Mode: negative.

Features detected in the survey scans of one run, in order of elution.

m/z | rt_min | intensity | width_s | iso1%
307.858 | 19.32 | 9.1e0 | 4 | -
491.740 | 19.33 | 3.0e0 | 4 | -
190.868 | 19.34 | 5.2e0 | 4 | -
105.932 | 19.34 | 3.0e0 | 2 | -
146.898 | 19.35 | 7.1e0 | 7 | -
178.977 | 19.36 | 1.1e1 | 4 | -
118.999 | 19.36 | 1.0e1 | 3 | -
262.867 | 19.36 | 9.1e0 | 4 | -
388.788 | 19.36 | 3.0e0 | 5 | -
537.739 | 19.38 | 2.0e0 | 5 | -
172.861 | 19.39 | 4.1e0 | 5 | -
162.983 | 19.42 | 1.4e1 | 9 | -
160.893 | 19.42 | 1.0e1 | 6 | -
180.897 | 19.42 | 4.1e0 | 3 | -
132.869 | 19.44 | 6.1e0 | 3 | -
115.917 | 19.45 | 6.9e0 | 6 | -
